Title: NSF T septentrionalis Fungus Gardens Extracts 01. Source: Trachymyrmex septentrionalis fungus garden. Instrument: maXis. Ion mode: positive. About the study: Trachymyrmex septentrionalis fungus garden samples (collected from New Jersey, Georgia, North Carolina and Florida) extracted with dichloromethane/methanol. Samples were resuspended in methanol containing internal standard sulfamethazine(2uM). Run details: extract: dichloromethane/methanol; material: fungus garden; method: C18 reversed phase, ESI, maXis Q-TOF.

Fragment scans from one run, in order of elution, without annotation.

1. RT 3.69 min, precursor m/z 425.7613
# TALL, over 33%
211.0814,213.0986,225.1023,226.1021,270.1474,279.1425,313.1190,317.1236,331.1410,365.1513

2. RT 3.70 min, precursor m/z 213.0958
# TALL, over 33%
169.0673,170.0760,181.0712,185.0990,194.0758,195.0873,197.0647
# MEDIUM, 8 to 33%
167.0923,196.0844,199.0730

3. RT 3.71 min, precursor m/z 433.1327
# TALL, over 33%
192.0695,248.0607
# MEDIUM, 8 to 33%
220.0657,249.0632
# SHORT, up to 8%
177.0500,205.0406,221.0685,222.0808,233.0342,397.1183

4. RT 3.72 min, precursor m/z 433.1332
# TALL, over 33%
192.0692,248.0610
# MEDIUM, 8 to 33%
220.0673,249.0637
# SHORT, up to 8%
177.0463,193.0743,221.0699,222.0794,233.0374,397.1085

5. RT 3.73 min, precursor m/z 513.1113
# TALL, over 33%
178.0667,205.0651,231.0191,234.0687,283.0989
# MEDIUM, 8 to 33%
216.0576,233.0615,251.0723,263.1074,420.1656

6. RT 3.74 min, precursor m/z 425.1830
# TALL, over 33%
197.0982,211.0799,213.0949,225.0969,317.1258,331.1396,343.1408,425.1844
# MEDIUM, 8 to 33%
227.1095,305.1227

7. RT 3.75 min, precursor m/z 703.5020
# TALL, over 33%
703.5010
# MEDIUM, 8 to 33%
402.2824,529.3839
# SHORT, up to 8%
289.1953,302.2272,403.2880,530.3931,531.3905,686.4684,701.5071

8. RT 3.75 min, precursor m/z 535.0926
# TALL, over 33%
443.1505,444.1548,535.0952
# MEDIUM, 8 to 33%
205.0632,285.0935,305.0815,313.0883,388.2705,442.1385,469.1249

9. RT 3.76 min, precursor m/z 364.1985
# TALL, over 33%
197.1002,225.0958
# MEDIUM, 8 to 33%
179.0904,182.0762,226.0986
# SHORT, up to 8%
178.0802,181.0683,198.1031,210.0738,319.1410

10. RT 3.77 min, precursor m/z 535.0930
# TALL, over 33%
443.1528,469.1387,535.0932
# MEDIUM, 8 to 33%
283.0992,285.0734,290.0440,305.0842,313.0829,388.2653,444.1509

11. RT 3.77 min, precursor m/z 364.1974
# TALL, over 33%
197.1001,225.0958
# MEDIUM, 8 to 33%
198.1038,226.0978
# SHORT, up to 8%
169.1033,178.0809,179.0930,182.0781,183.0828,319.1347

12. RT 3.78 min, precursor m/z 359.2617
# TALL, over 33%
275.2173,279.0718,303.2109,320.2404,359.2566
# MEDIUM, 8 to 33%
185.1134,216.1396,244.1390,301.2357,302.2231

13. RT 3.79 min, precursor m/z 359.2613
# TALL, over 33%
275.2178,302.2224,303.2158,359.2606
# MEDIUM, 8 to 33%
175.1233,216.1407,320.2393,321.2440,324.0705,342.0804

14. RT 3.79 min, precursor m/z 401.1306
# TALL, over 33%
336.0699
# MEDIUM, 8 to 33%
308.0721,337.0705,368.0948
# SHORT, up to 8%
186.1201,225.1747,278.0769,279.0774,293.0499,309.0808

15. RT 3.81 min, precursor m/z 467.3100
# TALL, over 33%
199.0958,239.0509,291.1549,302.2277,334.2013,341.7171,343.1364,355.1515,371.1315,388.2699

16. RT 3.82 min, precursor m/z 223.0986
# TALL, over 33%
181.0588,182.0822,194.0872,195.0995,206.0765,207.0892,221.2066
# MEDIUM, 8 to 33%
194.8218,195.1791

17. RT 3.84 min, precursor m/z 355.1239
# TALL, over 33%
233.1691,234.1721,281.0867
# MEDIUM, 8 to 33%
175.1218,185.1068,239.0751,266.0636,285.1971,302.2236,303.2283

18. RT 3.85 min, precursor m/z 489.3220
# TALL, over 33%
270.1790,273.1048,349.1935,352.2469,364.0657,366.1321,388.2673,395.0090,481.2718,489.3213

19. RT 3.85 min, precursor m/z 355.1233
# TALL, over 33%
225.0954,233.1671,234.1714
# MEDIUM, 8 to 33%
175.1219,185.1053,197.1013,281.0877,285.1969,302.2216,303.2249

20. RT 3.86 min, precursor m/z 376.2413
# TALL, over 33%
216.1422,244.1392,285.1996,302.2240
# MEDIUM, 8 to 33%
175.1278,227.1119,243.1537,252.1188,254.1150,303.2242

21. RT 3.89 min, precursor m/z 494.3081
# TALL, over 33%
231.0158,466.2466
# MEDIUM, 8 to 33%
221.0778,232.0256,251.0718,253.0881,465.2620,467.2519,491.2720,491.7689

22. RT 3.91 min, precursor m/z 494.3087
# TALL, over 33%
231.0168,449.1748,466.2439
# MEDIUM, 8 to 33%
185.0974,217.1236,221.0829,251.0664,362.6815,409.0139,467.2408

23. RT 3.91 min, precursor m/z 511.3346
# TALL, over 33%
177.1131,224.0481,243.0927,253.1046,310.1630,312.2365,341.1376,376.2436,415.3049,468.2159

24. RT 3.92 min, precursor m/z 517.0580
# TALL, over 33%
178.0617,231.0175,287.0491,289.0468
# MEDIUM, 8 to 33%
205.0656,263.1041,287.0837,288.0552,312.2047,424.1131

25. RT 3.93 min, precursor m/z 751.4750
# TALL, over 33%
572.3644,658.4341,659.4430
# MEDIUM, 8 to 33%
224.1722,416.2514,573.3684,574.3775,612.1543,630.4366,660.4494

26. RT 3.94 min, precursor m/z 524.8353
# TALL, over 33%
312.1965
# MEDIUM, 8 to 33%
213.0990,221.1343,227.1807,280.0576,302.2145,407.1372,419.2457,444.1285,461.2695

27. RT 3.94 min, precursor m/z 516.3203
# TALL, over 33%
231.0167,287.0471,424.1104
# MEDIUM, 8 to 33%
216.0594,233.0582,234.0668,288.0492,289.0429
# SHORT, up to 8%
232.0239,262.0972

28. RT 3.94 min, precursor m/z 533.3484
# TALL, over 33%
213.0944,231.0177,287.0459,312.2012,424.1079
# MEDIUM, 8 to 33%
205.0616,288.0527,289.0488,313.1991,463.1283

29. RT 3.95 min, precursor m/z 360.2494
# TALL, over 33%
175.1220,233.1701,302.2219
# MEDIUM, 8 to 33%
216.1375,241.1959,244.1336,261.1633,275.2169,285.1960,303.2166

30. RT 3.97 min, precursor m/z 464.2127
# TALL, over 33%
337.0983,419.1778
# MEDIUM, 8 to 33%
338.1053,420.1804,464.2103
# SHORT, up to 8%
187.0416,336.1267,379.1121,418.2727,449.3473

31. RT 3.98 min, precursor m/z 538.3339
# TALL, over 33%
179.0732,213.0928,218.1572,255.1059,343.1257,393.0146,426.1078,441.6504,521.1459,535.2924

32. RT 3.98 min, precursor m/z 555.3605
# TALL, over 33%
177.0998,230.1092,304.1530,305.1520,323.2219,325.6607,391.1266,488.7214,507.2815,521.3524

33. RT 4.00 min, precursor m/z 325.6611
# TALL, over 33%
213.0940
# MEDIUM, 8 to 33%
214.0985,243.0575,325.6629
# SHORT, up to 8%
185.0957,195.0788,209.0795,247.1071,255.0596,282.1591

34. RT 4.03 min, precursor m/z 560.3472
# TALL, over 33%
205.0522,308.0161,310.0564,370.0910,390.4152,395.7236,461.1828,526.1603,528.1630,557.3298

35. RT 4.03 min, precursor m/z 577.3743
# TALL, over 33%
177.1129,178.1176,213.0974,222.1523,250.1511,309.1954,325.6619,326.2157,429.3455,430.0938

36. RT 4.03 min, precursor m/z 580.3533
# TALL, over 33%
236.0684,270.1585,271.1292,326.2151,385.4726,411.1825,414.2800,447.2285,481.5061,578.6993

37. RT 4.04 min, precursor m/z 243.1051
# TALL, over 33%
178.0814,179.0864,181.0672,182.0746
# MEDIUM, 8 to 33%
180.0887,183.0815,197.0966,199.0642,210.0681,211.0712

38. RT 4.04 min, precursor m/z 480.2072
# TALL, over 33%
253.1215,281.1131,322.1103,343.1399,380.1181,398.1297,480.2065
# MEDIUM, 8 to 33%
309.0993,344.1346,352.1266

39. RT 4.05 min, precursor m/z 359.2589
# TALL, over 33%
233.1668,261.1610,299.2100,316.2372
# MEDIUM, 8 to 33%
189.1381,199.1207,234.1730,285.1972,302.2200,343.1356

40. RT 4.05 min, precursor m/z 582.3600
# TALL, over 33%
203.0698,219.1199,263.1373,303.1283,346.6512,356.2436,379.3925,495.1371,576.4087,580.3272

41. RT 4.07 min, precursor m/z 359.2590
# TALL, over 33%
199.1215,233.1686,261.1622,316.2386
# MEDIUM, 8 to 33%
189.1373,234.1724,241.1931,299.2136,302.2242,317.2401

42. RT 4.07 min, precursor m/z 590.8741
# TALL, over 33%
303.1230
# MEDIUM, 8 to 33%
213.0930,261.1033,278.1432,290.0876,299.1296,305.1466,307.1534,325.6714,497.1245

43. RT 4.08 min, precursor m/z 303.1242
# TALL, over 33%
303.1231
# MEDIUM, 8 to 33%
167.9941,176.0827,183.0730,227.1415,241.1268,270.0814,285.0484,285.1092,288.1630

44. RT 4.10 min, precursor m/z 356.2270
# TALL, over 33%
225.0935
# MEDIUM, 8 to 33%
197.1019,226.0955,233.1652,261.1656,316.2397
# SHORT, up to 8%
179.0854,199.1170,251.0611,299.2180

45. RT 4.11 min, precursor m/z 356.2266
# TALL, over 33%
225.0924
# MEDIUM, 8 to 33%
179.0867,199.1208,226.0959,233.1680,316.2395
# SHORT, up to 8%
182.0700,197.0986,241.0838,299.2213

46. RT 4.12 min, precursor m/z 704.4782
# TALL, over 33%
289.1943,402.2809,529.3792
# MEDIUM, 8 to 33%
403.2853,530.3840
# SHORT, up to 8%
224.1711,261.1992,290.1999,303.1984,371.2380

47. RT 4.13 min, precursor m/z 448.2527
# TALL, over 33%
313.1261,331.1360
# MEDIUM, 8 to 33%
225.0905,237.0953,332.1384
# SHORT, up to 8%
238.0947,299.0614,314.1227,351.0789,404.2773

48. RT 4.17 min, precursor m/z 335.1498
# TALL, over 33%
335.1493
# MEDIUM, 8 to 33%
184.0677,199.0512,209.0951,219.1467,237.0934,254.1257,267.0899,312.1261
# SHORT, up to 8%
182.1135

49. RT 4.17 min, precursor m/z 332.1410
# TALL, over 33%
216.1241,229.0527,248.9580,253.0467,257.0903,263.1389,286.1305,301.0810,313.1319,325.1200

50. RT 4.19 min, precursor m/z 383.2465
# TALL, over 33%
225.0874,252.1187,316.2380
# MEDIUM, 8 to 33%
189.1341,199.1191,202.0959,216.1452,299.2090,331.1394,350.2048

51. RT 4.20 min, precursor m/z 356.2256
# TALL, over 33%
197.0977,225.0935,324.1989
# MEDIUM, 8 to 33%
179.0848,182.0755,198.1032,226.0976
# SHORT, up to 8%
169.1025,178.0775,325.1998

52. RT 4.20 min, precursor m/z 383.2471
# TALL, over 33%
189.1356,199.1217,216.1404,225.0889,241.1983,299.2129,316.2339,331.1336
# MEDIUM, 8 to 33%
172.1080,317.2375

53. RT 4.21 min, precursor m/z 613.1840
# TALL, over 33%
185.0744,186.0578,203.0842,204.0677,210.0434,249.0927,311.0664,347.0931
# MEDIUM, 8 to 33%
231.0824,283.0844

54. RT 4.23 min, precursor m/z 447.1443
# TALL, over 33%
192.0679,248.0578
# MEDIUM, 8 to 33%
220.0629,225.0912,249.0611
# SHORT, up to 8%
177.0433,193.0730,205.0399,233.0332,241.0866

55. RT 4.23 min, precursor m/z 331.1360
# TALL, over 33%
181.1072,209.0955,210.0693,237.0943
# MEDIUM, 8 to 33%
179.0880,194.1465,197.0915,225.1030,238.0968,253.1508

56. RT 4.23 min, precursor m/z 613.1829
# TALL, over 33%
185.0743,186.0536,204.0658,210.0399,231.0845,249.0901,283.0705,285.1020,329.0836,331.1336

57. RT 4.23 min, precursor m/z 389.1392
# TALL, over 33%
185.0616,189.0942,194.1290,197.1257,226.1023,229.1267,243.1067,247.0897,343.1347,359.0910

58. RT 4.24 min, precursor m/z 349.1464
# TALL, over 33%
175.0780,193.0470,199.1128,203.0737,217.1219,237.0930,238.0970,313.1250,331.1324
# MEDIUM, 8 to 33%
196.0927

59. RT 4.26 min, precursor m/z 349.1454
# TALL, over 33%
199.1155,209.0975,211.0629,217.1260,237.0906,245.1205,313.1271,331.1374
# MEDIUM, 8 to 33%
193.0478,197.1031

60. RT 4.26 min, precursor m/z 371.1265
# TALL, over 33%
197.0958,225.0900,295.1645,338.2150
# MEDIUM, 8 to 33%
169.1004,185.1003,198.1057,226.0985,230.1007,317.1328
